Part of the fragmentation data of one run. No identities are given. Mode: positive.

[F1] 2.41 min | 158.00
(125.0026, 999), (106.9922, 380), (97.0080, 297), (78.9978, 55), (111.9690, 46), (102.0920, 35), (130.0657, 19), (158.0034, 16), (129.9792, 12)

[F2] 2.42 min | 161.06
(139.0515, 999), (126.0438, 344), (148.0568, 170), (137.9867, 121), (104.0310, 64), (113.0360, 54), (135.0491, 41), (119.0016, 32), (117.0385, 29), (114.9711, 23), (91.0236, 18)

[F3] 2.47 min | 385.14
(237.0577, 999), (385.1421, 898), (181.0858, 749), (326.1052, 681), (314.1047, 262), (227.0737, 179), (225.0581, 172), (222.1121, 100), (264.1206, 91), (221.1047, 76), (158.0268, 72), (205.0855, 57), (239.0722, 45), (194.0405, 37), (295.0875, 27), (196.0548, 26), (203.0479, 25), (296.0941, 24)

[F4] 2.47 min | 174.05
(146.0598, 999), (156.1017, 893), (132.0444, 309), (90.0554, 176), (85.0653, 42), (84.0816, 34), (91.9749, 28), (128.0501, 26), (138.0917, 26), (148.9775, 26), (118.0651, 23), (126.0913, 22), (86.0969, 21), (132.1028, 21), (128.1064, 20), (129.1019, 19), (97.0652, 18)

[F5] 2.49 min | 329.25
(284.1781, 999), (89.0601, 190), (283.1747, 189), (133.0859, 163), (134.0892, 116), (178.1152, 77), (90.0634, 77), (177.1120, 65), (240.1522, 18), (196.1255, 15), (195.1232, 14)

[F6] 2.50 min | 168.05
(139.0515, 999), (126.0439, 362), (146.0411, 205), (148.0568, 170), (104.0308, 59), (117.0386, 55), (113.0360, 52), (116.9665, 51), (139.9824, 46), (155.0463, 41), (163.0279, 32), (133.0335, 31), (135.0494, 26), (91.0233, 21), (130.0461, 19), (144.9609, 17)

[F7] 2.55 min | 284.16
(89.0602, 999), (134.0892, 539), (133.0859, 522), (90.0634, 507), (178.1154, 186), (177.1119, 107), (240.1525, 54), (196.1254, 38), (239.1489, 38), (195.1222, 31), (87.0445, 20)

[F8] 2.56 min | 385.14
(237.0576, 999), (385.1423, 834), (181.0857, 772), (326.1051, 684), (314.1051, 265), (227.0733, 187), (225.0576, 178), (222.1120, 103), (264.1223, 99), (221.1043, 69), (239.0726, 51), (194.0394, 49), (158.0267, 45), (205.0857, 45), (280.0995, 44), (203.0480, 41), (196.0551, 41), (195.1015, 33)

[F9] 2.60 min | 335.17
(335.1684, 999), (303.1410, 357), (233.0690, 24), (251.0793, 22), (277.0973, 14), (317.1197, 7)

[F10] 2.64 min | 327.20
(89.0601, 999), (133.0858, 953), (327.2008, 513), (177.1119, 284), (283.1745, 63), (239.1486, 60), (221.1380, 45), (87.0446, 30), (195.1226, 20), (107.0704, 16), (131.0703, 12)

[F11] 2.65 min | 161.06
(139.0515, 999), (137.9867, 558), (126.0438, 358), (148.0567, 173), (114.9716, 122), (78.9503, 58), (113.0361, 54), (117.0384, 48), (119.0015, 23), (91.0234, 16), (137.0131, 15), (96.9610, 14), (143.0694, 14), (104.0307, 13), (103.0396, 12), (99.8751, 10)

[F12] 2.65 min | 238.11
(136.0756, 999), (182.0809, 699), (192.1016, 362), (165.0545, 324), (87.0446, 54), (238.1062, 37), (115.0750, 30), (220.0964, 27), (88.0477, 27), (203.1278, 26), (147.0441, 25), (91.0546, 24), (119.0491, 21), (123.0442, 20)

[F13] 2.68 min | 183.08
(183.0776, 999), (161.0644, 369), (113.9638, 120), (139.0514, 72), (131.9742, 45), (141.9584, 40), (159.9689, 37), (126.0437, 19), (148.0567, 13), (163.0276, 13), (155.9751, 8), (90.9483, 7), (165.0741, 7), (137.0789, 6), (105.0336, 6), (177.9567, 6), (152.0588, 6)

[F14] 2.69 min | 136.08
(91.0546, 999), (119.0493, 394), (118.0652, 36), (90.9483, 29), (91.9717, 26), (117.9591, 26), (79.8921, 20)

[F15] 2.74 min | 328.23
(89.0602, 999), (133.0859, 739), (134.0892, 557), (90.0635, 383), (178.1154, 195), (177.1120, 164), (284.1782, 63), (240.1517, 53), (222.1416, 42), (283.1748, 35), (221.1375, 22), (87.0445, 21), (239.1483, 17), (196.1255, 15), (131.0704, 11), (195.1224, 10)

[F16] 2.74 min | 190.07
(190.0672, 999), (161.0645, 994), (139.0515, 311), (168.0540, 135), (152.0593, 100), (126.0438, 89), (146.0406, 63), (148.0566, 31), (137.0346, 26), (144.1021, 19), (163.0276, 16), (104.0308, 15), (117.0388, 12), (177.0431, 12), (159.0489, 12), (166.9806, 11)

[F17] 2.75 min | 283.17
(89.0602, 999), (133.0859, 702), (177.1120, 192), (239.1487, 48), (195.1226, 43), (107.0705, 22), (87.0444, 18), (151.0970, 16)

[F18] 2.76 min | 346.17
(329.2062, 999), (89.0602, 329), (133.0859, 286), (183.0776, 231), (135.0903, 136), (134.0892, 125), (90.0634, 91), (179.1169, 77), (91.0642, 74), (177.1120, 69), (178.1153, 46), (187.1076, 38), (285.1801, 30), (223.1430, 27), (241.1534, 25), (328.2046, 23), (215.1027, 20), (201.1232, 12)

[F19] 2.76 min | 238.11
(136.0757, 999), (182.0811, 809), (165.0546, 365), (192.1018, 349), (238.1081, 57), (210.0657, 31), (86.0972, 23), (119.0492, 18), (91.0549, 17), (192.0535, 17), (107.0497, 16), (87.0449, 16), (121.0656, 16), (90.0914, 15), (90.0558, 14), (123.0447, 14), (97.1257, 13), (142.0507, 12)

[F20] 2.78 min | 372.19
(327.2008, 999), (133.0859, 379), (89.0601, 274), (177.1119, 164), (103.0393, 46), (221.1380, 40), (239.1482, 33), (283.1750, 29), (355.1590, 22), (279.1430, 20), (147.0653, 15), (309.1536, 14), (309.1895, 10), (87.0446, 10)

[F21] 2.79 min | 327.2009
(89.0602, 999), (133.0859, 978), (327.2008, 468), (177.1119, 268), (283.1752, 57), (239.1482, 52), (221.1381, 39), (87.0444, 16), (131.0702, 13), (195.1228, 11)

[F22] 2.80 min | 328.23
(89.0601, 999), (133.0859, 797), (134.0892, 488), (90.0634, 328), (283.1745, 276), (178.1152, 207), (177.1118, 175), (284.1776, 66), (240.1519, 48), (222.1416, 39), (239.1486, 33), (87.0445, 25), (215.1385, 19), (221.1376, 10)

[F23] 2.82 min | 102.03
(79.0184, 999), (88.0236, 583), (97.0079, 322), (78.9974, 30), (84.0451, 25), (97.0291, 23), (84.0813, 16), (94.9582, 15)

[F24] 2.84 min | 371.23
(89.0601, 999), (133.0858, 911), (371.2269, 387), (177.1119, 319), (283.1745, 47), (327.2006, 47), (221.1379, 43), (87.0445, 35), (239.1485, 23), (131.0702, 22), (107.0705, 14), (195.1225, 12), (175.0961, 12)

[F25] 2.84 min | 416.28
(371.2270, 999), (416.2850, 601), (133.0858, 556), (89.0601, 452), (177.1119, 267), (283.1746, 59), (221.1381, 49), (327.2008, 47), (239.1486, 20), (103.0392, 19), (87.0444, 18), (131.0702, 15), (353.2165, 13), (265.1645, 13), (175.0962, 11)

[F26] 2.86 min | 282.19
(282.1907, 999), (89.0602, 621), (177.1120, 396), (133.0859, 373), (265.1639, 83), (264.1222, 44), (87.0445, 15), (80.0579, 11)

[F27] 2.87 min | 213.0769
(138.0323, 999), (213.0768, 931), (160.0454, 897), (147.0376, 651), (191.0638, 592), (182.0585, 523), (205.0153, 219), (169.0506, 187), (89.0602, 163), (178.9995, 82), (204.0716, 75), (125.0247, 59), (116.9652, 55), (185.0285, 15), (88.0765, 13), (133.0863, 13), (132.9582, 12), (86.0970, 12)

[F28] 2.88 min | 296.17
(103.0393, 999), (279.1434, 859), (296.1701, 780), (89.0601, 385), (251.1483, 266), (131.0702, 261), (191.0912, 244), (269.1590, 241), (177.1120, 240), (175.0964, 194), (87.0445, 187), (133.0858, 174), (147.0651, 165), (163.0967, 62), (165.1126, 44), (103.0756, 43), (235.1173, 15), (119.0707, 15)

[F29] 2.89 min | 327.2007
(89.0602, 999), (133.0859, 983), (327.2008, 521), (177.1120, 279), (283.1739, 51), (239.1487, 43), (221.1377, 42), (87.0444, 19), (195.1227, 16), (131.0703, 13), (107.0705, 11)

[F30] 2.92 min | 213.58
(138.0324, 999), (160.0455, 719), (147.0376, 539), (191.0639, 519), (182.0587, 426), (205.0155, 166), (89.0602, 160), (169.0507, 139), (178.9998, 83), (204.0708, 75), (161.0460, 48), (184.0797, 42), (116.9638, 39), (125.0241, 39), (183.0595, 30), (134.9740, 17), (139.0323, 17), (206.0188, 17)

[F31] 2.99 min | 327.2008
(89.0601, 999), (133.0859, 941), (327.2007, 500), (177.1120, 284), (283.1746, 50), (239.1486, 43), (221.1382, 40), (87.0445, 23), (195.1229, 18)

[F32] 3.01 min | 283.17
(89.0601, 999), (133.0858, 732), (283.1741, 301), (177.1120, 204), (239.1479, 45), (195.1224, 39), (87.0444, 27), (107.0708, 13), (151.0960, 13), (237.1234, 10)

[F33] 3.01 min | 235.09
(235.0897, 999), (160.0453, 809), (138.0323, 625), (182.0585, 602), (204.0715, 377), (147.0375, 322), (213.0768, 295), (89.0601, 160), (191.0635, 87), (205.0159, 80), (178.9998, 27), (133.0858, 22), (169.0505, 19), (226.0846, 18), (87.0445, 11), (116.9637, 10), (125.0245, 9), (103.0393, 9)

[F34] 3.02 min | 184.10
(184.0966, 999), (124.0757, 754), (166.0861, 276), (138.0912, 191), (110.0602, 106), (122.0963, 50), (96.0813, 19), (156.1014, 17)

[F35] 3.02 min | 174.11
(86.0969, 999), (132.1019, 436), (128.1070, 327), (156.1018, 23), (146.0600, 18)

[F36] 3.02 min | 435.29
(418.2613, 999), (227.1036, 624), (89.0601, 499), (133.0858, 389), (134.0892, 272), (228.1060, 219), (90.0634, 200), (135.0904, 147), (435.2877, 139), (178.1155, 108), (177.1119, 104), (179.1167, 88), (91.0640, 85), (136.0931, 66), (180.1194, 57), (374.2355, 42), (92.0678, 31), (417.2596, 31)

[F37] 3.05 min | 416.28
(89.0601, 999), (133.0859, 832), (134.0892, 396), (90.0634, 266), (177.1119, 225), (178.1153, 176), (87.0444, 50), (372.2300, 46), (222.1416, 46), (221.1379, 35), (328.2047, 31), (131.0703, 24), (284.1775, 23), (371.2257, 17), (175.0966, 16), (283.1741, 15), (266.1685, 15), (88.0478, 14)

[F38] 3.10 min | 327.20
(89.0601, 999), (133.0859, 961), (327.2006, 540), (177.1119, 270), (283.1746, 59), (239.1489, 53), (221.1380, 42), (87.0446, 26), (195.1225, 20), (151.0963, 15), (107.0707, 14), (131.0700, 14)

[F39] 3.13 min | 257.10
(257.1029, 999), (160.0454, 688), (182.0585, 602), (204.0716, 423), (138.0323, 396), (147.0376, 234), (235.0899, 219), (89.0601, 150), (226.0846, 121), (249.0415, 54), (205.0155, 54), (213.0770, 34), (179.0001, 23), (133.0859, 22), (248.0355, 15), (86.0968, 12), (191.0641, 12), (116.9636, 7)

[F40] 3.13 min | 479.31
(462.2876, 999), (249.1167, 636), (89.0601, 581), (133.0859, 436), (134.0893, 300), (479.3138, 232), (90.0634, 196), (250.1192, 166), (135.0904, 154), (178.1154, 130), (177.1122, 128), (91.0641, 110), (179.1170, 85), (136.0933, 58), (418.2625, 48), (87.0445, 35), (180.1194, 34), (374.2349, 29)

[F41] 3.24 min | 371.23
(89.0602, 999), (133.0859, 912), (371.2271, 387), (177.1120, 324), (283.1746, 50), (221.1379, 49), (327.2005, 42), (87.0444, 42), (131.0703, 25), (239.1484, 19), (107.0705, 17), (86.0970, 15), (195.1228, 11), (265.1630, 10)

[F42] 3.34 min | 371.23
(89.0602, 999), (133.0859, 916), (371.2269, 392), (177.1120, 313), (283.1750, 54), (327.2005, 45), (221.1380, 45), (87.0445, 40), (239.1489, 28), (131.0702, 20), (107.0707, 15), (195.1224, 14)

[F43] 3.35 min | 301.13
(301.1292, 999), (182.0586, 792), (160.0454, 780), (204.0716, 726), (138.0324, 418), (89.0602, 314), (226.0848, 250), (147.0376, 187), (248.0976, 88), (279.1161, 86), (235.0897, 76), (133.0861, 65), (257.1024, 63), (249.0413, 62), (293.0679, 58), (255.1124, 58), (205.0157, 54), (248.0340, 34)

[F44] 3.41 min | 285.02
(156.0112, 999), (285.0203, 366), (108.0446, 127), (92.0498, 68), (130.0166, 22)

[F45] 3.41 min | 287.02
(156.0112, 999), (287.0172, 431), (158.0065, 139), (108.0446, 130), (92.0498, 60), (132.0136, 23), (157.0146, 11), (110.0599, 11)

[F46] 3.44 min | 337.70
(89.0602, 999), (133.0859, 597), (188.1029, 292), (166.0899, 274), (144.0768, 237), (177.1120, 222), (329.1866, 195), (210.1161, 159), (315.1560, 125), (283.1750, 90), (232.1290, 87), (221.1384, 76), (315.6578, 56), (175.0956, 44), (254.1419, 38), (196.0846, 31), (309.1908, 27), (218.0985, 27)

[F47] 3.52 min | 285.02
(156.0112, 999), (285.0204, 384), (108.0446, 109), (92.0499, 59), (130.0166, 15)

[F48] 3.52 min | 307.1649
(164.0704, 999), (182.0811, 467), (138.0913, 259), (289.1543, 181), (152.0705, 169), (307.1651, 127), (170.0811, 96), (124.0758, 77), (89.0601, 63), (184.0965, 58), (126.0913, 42), (133.0859, 39), (166.0865, 38), (136.0758, 35), (87.0445, 18), (144.0770, 17), (177.1121, 16), (290.1390, 12)

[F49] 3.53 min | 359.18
(359.1822, 999), (89.0601, 140), (133.0859, 89), (337.1689, 54), (188.1029, 43), (177.1120, 35), (351.1999, 31), (210.1160, 30), (166.0899, 27), (144.0769, 24), (232.1288, 16), (240.1112, 13), (262.1241, 12), (283.1747, 12), (218.0987, 10), (221.1381, 10), (284.1373, 9), (196.0853, 8)

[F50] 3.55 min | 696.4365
(89.0602, 999), (133.0859, 923), (679.4103, 507), (696.4369, 463), (177.1120, 381), (87.0445, 141), (221.1382, 86), (131.0702, 78), (175.0963, 64), (309.1902, 41), (265.1641, 38), (353.2162, 33), (117.0910, 27), (283.1751, 25), (635.3837, 24), (397.2409, 23), (219.1220, 23), (441.2707, 19)

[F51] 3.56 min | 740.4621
(89.0602, 999), (133.0859, 951), (740.4626, 414), (723.4365, 394), (177.1120, 369), (87.0445, 172), (221.1380, 89), (131.0703, 81), (175.0965, 75), (353.2164, 37), (283.1747, 37), (309.1903, 35), (679.4097, 31), (219.1222, 30), (117.0913, 28), (265.1638, 26), (327.2016, 24), (397.2424, 22)

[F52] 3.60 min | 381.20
(381.1953, 999), (89.0601, 260), (133.0859, 157), (188.1029, 69), (177.1120, 64), (166.0898, 61), (373.2130, 57), (210.1160, 50), (144.0767, 45), (359.1821, 44), (232.1291, 36), (283.1747, 20), (221.1382, 20), (254.1418, 14), (175.0954, 13), (187.0962, 13), (87.0446, 12), (262.1248, 12)

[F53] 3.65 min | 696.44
(133.0858, 999), (89.0601, 976), (679.4100, 482), (696.4371, 407), (177.1119, 390), (87.0445, 155), (81.0340, 79), (131.0703, 78), (175.0966, 78), (221.1377, 78), (83.0495, 52), (309.1907, 46), (79.0547, 46), (283.1745, 39), (353.2153, 38), (635.3827, 35), (131.0855, 34), (95.0493, 32)

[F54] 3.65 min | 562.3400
(87.0445, 999), (133.0859, 232), (89.0601, 229), (545.3165, 201), (562.3431, 197), (177.1119, 99), (219.1225, 81), (131.0702, 53), (221.1383, 23), (175.0965, 19), (263.1477, 16), (459.2802, 14), (283.1742, 12), (103.0396, 11)

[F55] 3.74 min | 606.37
(87.0445, 999), (133.0858, 246), (89.0601, 246), (606.3691, 236), (589.3426, 184), (177.1120, 101), (219.1224, 87), (131.0703, 60), (263.1482, 24), (81.0340, 22), (175.0962, 22), (221.1375, 22), (83.0495, 20), (79.0548, 17), (103.0395, 12), (95.0496, 12), (131.0849, 12), (117.0912, 11)

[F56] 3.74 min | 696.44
(89.0602, 999), (133.0859, 930), (679.4101, 439), (696.4371, 420), (177.1121, 336), (87.0445, 171), (81.0340, 121), (83.0497, 89), (95.0495, 87), (221.1379, 85), (131.0702, 81), (175.0965, 66), (79.0547, 63), (91.0546, 62), (131.0854, 52), (93.0703, 49), (105.0703, 45), (81.0703, 42)

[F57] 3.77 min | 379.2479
(89.0601, 999), (133.0858, 939), (177.1120, 480), (362.2219, 397), (221.1381, 250), (199.1245, 191), (102.0680, 168), (155.0990, 123), (80.0549, 111), (124.0808, 95), (243.1509, 87), (87.0445, 83), (146.0939, 62), (362.7239, 54), (164.1042, 43), (131.0707, 36), (265.1656, 31), (340.2095, 22)

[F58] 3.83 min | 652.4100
(89.0601, 999), (133.0859, 964), (635.3839, 530), (177.1120, 415), (652.4118, 397), (87.0445, 214), (81.0340, 152), (83.0496, 112), (79.0547, 103), (221.1380, 102), (95.0494, 82), (131.0703, 82), (131.0855, 62), (93.0701, 59), (175.0965, 58), (81.0704, 57), (91.0546, 52), (105.0699, 52)

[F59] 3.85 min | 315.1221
(255.1012, 999), (297.1116, 583), (223.0750, 244), (315.1225, 141), (107.0494, 64), (279.1012, 57), (123.0441, 50), (265.0855, 45), (195.0802, 39), (269.1163, 35), (237.0904, 35), (203.0699, 34), (137.0594, 23), (191.0698, 23), (161.0597, 21), (283.0958, 20), (193.0853, 17), (219.0797, 16)

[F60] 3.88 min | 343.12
(107.0494, 999), (219.0650, 310), (237.0753, 278), (297.1116, 124), (325.1071, 79), (177.0542, 52), (89.0602, 25), (307.0954, 23), (191.0699, 18), (86.0969, 13), (249.0755, 12)

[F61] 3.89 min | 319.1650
(166.0861, 999), (148.0755, 613), (273.1594, 555), (301.1542, 539), (194.0810, 448), (319.1649, 235), (291.1699, 120), (231.1490, 38), (259.1441, 34), (302.1018, 32), (89.0602, 29), (283.1440, 23), (124.0754, 20), (256.0963, 19), (133.0861, 16), (149.0839, 15), (126.0914, 14), (176.0697, 13)

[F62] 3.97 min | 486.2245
(349.1389, 999), (345.1440, 311), (182.0809, 232), (168.0653, 215), (138.0912, 128), (486.2202, 98), (361.1386, 72), (89.0601, 66), (133.0858, 63), (289.1174, 29), (87.0446, 26), (108.0446, 25), (304.1184, 24), (177.1121, 20), (103.0392, 19), (91.9721, 17), (192.1016, 12), (271.1070, 12)

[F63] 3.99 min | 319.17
(166.0861, 999), (148.0755, 657), (301.1542, 552), (273.1593, 548), (194.0810, 534), (291.1697, 111), (231.1493, 41), (124.0756, 37), (259.1444, 33), (178.0863, 25), (149.0839, 22), (283.1429, 17), (176.0704, 16), (89.0601, 14), (132.0805, 13), (106.0654, 13), (150.0912, 13), (126.0913, 12)

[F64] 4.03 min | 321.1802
(168.1017, 999), (303.1700, 921), (178.0860, 599), (275.1749, 575), (321.1803, 547), (150.0912, 486), (196.0967, 395), (126.0913, 275), (293.1854, 240), (108.0810, 220), (215.1275, 198), (136.0755, 63), (83.0859, 49), (261.1590, 48), (233.1646, 48), (285.1591, 45), (304.1171, 42), (134.0966, 26)

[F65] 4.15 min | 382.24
(215.1276, 999), (347.2060, 426), (365.2166, 101), (259.1537, 86), (303.1798, 44), (195.1227, 24), (89.0601, 22), (133.0858, 18), (125.0960, 12)

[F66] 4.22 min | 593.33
(593.3320, 999), (344.1724, 401), (343.1647, 143), (468.2483, 131), (469.2563, 70), (345.1714, 12), (89.0602, 10), (133.0858, 8), (81.0340, 8), (325.1538, 7), (271.1443, 6), (83.0497, 6)

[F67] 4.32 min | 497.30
(215.1276, 999), (259.1537, 166), (303.1797, 133), (479.2846, 123), (89.0602, 109), (133.0859, 92), (347.2057, 73), (391.2321, 38), (177.1123, 28), (125.0962, 27), (435.2583, 26), (97.1013, 16), (189.1126, 14), (497.2984, 11), (197.1178, 10)

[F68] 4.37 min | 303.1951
(257.1896, 999), (303.1956, 719), (285.1846, 555), (239.1791, 307), (227.1428, 229), (199.1479, 175), (180.1016, 157), (245.1534, 125), (161.1322, 106), (117.0700, 84), (159.1167, 81), (81.0703, 58), (267.1744, 48), (197.1323, 42), (143.0858, 37), (95.0857, 34), (124.0758, 33), (257.1332, 33)

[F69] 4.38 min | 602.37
(215.1276, 999), (567.3371, 244), (259.1536, 190), (602.3743, 181), (303.1797, 181), (89.0602, 154), (133.0859, 137), (347.2060, 97), (585.3472, 93), (391.2323, 54), (177.1121, 49), (435.2582, 37), (479.2849, 34), (523.3112, 28), (241.1432, 21), (125.0961, 19), (197.1165, 12), (221.1378, 12)

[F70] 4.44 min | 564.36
(133.0858, 999), (89.0602, 976), (547.3318, 499), (177.1120, 438), (87.0445, 165), (221.1382, 105), (131.0703, 61), (102.0678, 57), (80.0548, 54), (283.1748, 49), (155.0989, 43), (124.0808, 43), (175.0962, 37), (188.1031, 35), (459.2767, 35), (81.0340, 32), (265.1640, 32), (199.1248, 31)

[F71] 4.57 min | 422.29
(387.2523, 999), (405.2666, 413), (369.2418, 276), (341.2468, 208), (351.2311, 203), (323.2363, 121), (333.2203, 58), (215.1271, 56), (229.1596, 32), (85.0650, 30), (89.0602, 30), (305.2250, 24), (133.0857, 22), (147.1164, 22), (175.1114, 21), (285.1705, 20), (145.1009, 20), (207.1371, 19)

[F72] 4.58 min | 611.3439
(180.1017, 999), (303.1699, 393), (305.1855, 209), (89.0601, 144), (133.0858, 140), (611.3388, 119), (486.2607, 73), (87.0447, 49), (177.1123, 46), (83.0498, 42), (81.0338, 40), (102.0679, 33), (124.0808, 32), (146.0937, 29), (131.0855, 28), (79.0547, 27), (80.0550, 23), (95.0494, 23)

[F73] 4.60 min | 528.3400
(229.1431, 999), (493.2999, 310), (271.1360, 165), (273.1689, 150), (89.0602, 149), (511.3108, 133), (133.0859, 127), (317.1953, 121), (528.3397, 81), (361.2211, 72), (177.1121, 51), (331.1571, 42), (405.2485, 42), (185.1167, 31), (87.0444, 28), (449.2763, 28), (391.1782, 27), (189.1636, 23)

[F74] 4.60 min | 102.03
(79.0184, 999), (88.0236, 581), (97.0288, 45), (97.0081, 30), (91.0014, 27), (84.0451, 10), (91.9740, 10)

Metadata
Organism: Homo sapiens
Mass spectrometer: Q Exactive
Run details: method: Q Exactive; material: feces
Project: AMG SeedGrant
Keywords: fecal, American gut, uk gut
